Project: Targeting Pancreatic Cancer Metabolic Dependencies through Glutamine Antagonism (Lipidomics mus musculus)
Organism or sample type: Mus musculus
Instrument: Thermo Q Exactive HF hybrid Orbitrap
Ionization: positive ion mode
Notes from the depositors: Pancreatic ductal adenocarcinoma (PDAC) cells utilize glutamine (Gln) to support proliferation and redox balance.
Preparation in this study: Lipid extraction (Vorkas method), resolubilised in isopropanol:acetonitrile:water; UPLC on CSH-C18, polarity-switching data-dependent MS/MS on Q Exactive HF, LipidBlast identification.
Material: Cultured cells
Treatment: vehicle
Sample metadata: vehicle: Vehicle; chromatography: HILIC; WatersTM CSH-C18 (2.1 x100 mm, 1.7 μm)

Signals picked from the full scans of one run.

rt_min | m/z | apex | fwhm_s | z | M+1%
19.57 | 407.0457 | 9.7e4 | 23 | 1 | 12
19.57 | 393.0300 | 4.5e4 | 20 | - | -
19.57 | 462.9439 | 3.5e4 | 17 | - | -
19.57 | 463.9101 | 3.5e4 | 16 | - | -
19.57 | 448.9284 | 3.3e4 | 17 | - | -
19.57 | 447.8949 | 2.8e4 | 19 | - | -
19.57 | 461.9103 | 2.7e4 | 17 | - | -
19.78 | 376.2697 | 3.1e4 | 8 | - | -
19.78 | 352.2698 | 3.1e4 | 8 | - | -
19.78 | 378.2490 | 2.6e4 | 8 | - | -
19.78 | 351.2858 | 2.6e4 | 9 | - | -
19.78 | 361.2335 | 2.6e4 | 8 | - | -
19.78 | 363.2493 | 2.5e4 | 8 | - | -
19.78 | 376.2334 | 2.3e4 | 8 | - | -
19.78 | 390.2492 | 2.1e4 | 8 | - | -
19.78 | 351.2494 | 1.9e4 | 5 | - | -
19.78 | 365.2649 | 1.9e4 | 7 | - | -
19.78 | 380.3009 | 1.9e4 | 12 | - | -
19.78 | 404.2649 | 1.9e4 | 11 | - | -
19.78 | 350.2542 | 1.9e4 | 9 | - | -
19.78 | 394.2802 | 1.8e4 | 11 | - | -
19.78 | 352.2334 | 1.8e4 | 5 | - | -
19.78 | 364.2334 | 1.8e4 | 7 | - | -
19.78 | 370.2229 | 1.7e4 | 5 | - | -
19.78 | 388.2335 | 1.7e4 | 5 | - | -
19.78 | 366.2491 | 1.7e4 | 8 | - | -
19.78 | 362.2178 | 1.7e4 | 5 | - | -
19.78 | 356.2072 | 1.6e4 | 9 | - | -
19.78 | 380.2647 | 1.6e4 | 12 | - | -
19.78 | 450.3068 | 1.6e4 | 15 | - | -
19.78 | 384.2386 | 1.5e4 | 8 | - | -
19.78 | 416.2649 | 1.5e4 | 7 | - | -
19.78 | 405.2600 | 1.4e4 | 5 | - | -
19.78 | 421.2913 | 1.4e4 | 8 | - | -
19.78 | 354.2492 | 1.4e4 | 12 | - | -
19.78 | 402.2492 | 1.4e4 | 7 | - | -
19.78 | 368.2643 | 1.4e4 | 8 | - | -
19.78 | 371.2180 | 1.3e4 | 7 | - | -
19.78 | 417.2601 | 1.3e4 | 5 | - | -
19.80 | 379.2805 | 1.9e4 | 12 | - | -
19.80 | 377.3012 | 1.7e4 | 9 | - | -
19.80 | 405.2960 | 1.7e4 | 9 | - | -
19.80 | 433.2915 | 1.4e4 | 8 | - | -
19.80 | 385.2336 | 1.4e4 | 8 | - | -
19.80 | 362.2651 | 1.4e4 | 5 | - | -
19.80 | 393.2963 | 1.4e4 | 7 | - | -
19.82 | 360.2859 | 1.6e4 | 5 | - | -
19.87 | 1203.3355 | 1.1e5 | 12 | 2 | 117
19.87 | 865.8423 | 4.1e4 | 12 | 1 | 33
19.87 | 591.5716 | 1.8e4 | 9 | - | -
19.87 | 724.6980 | 1.8e4 | 11 | - | -
19.87 | 697.6695 | 1.4e4 | 11 | - | -
19.89 | 891.8578 | 7.4e4 | 12 | - | -
19.91 | 581.9261 | 2.8e4 | 7 | - | -
19.91 | 1166.3269 | 2.3e4 | 9 | - | -
19.91 | 538.9098 | 1.9e4 | 8 | - | -
19.91 | 944.9015 | 1.6e4 | 11 | 1 | 70
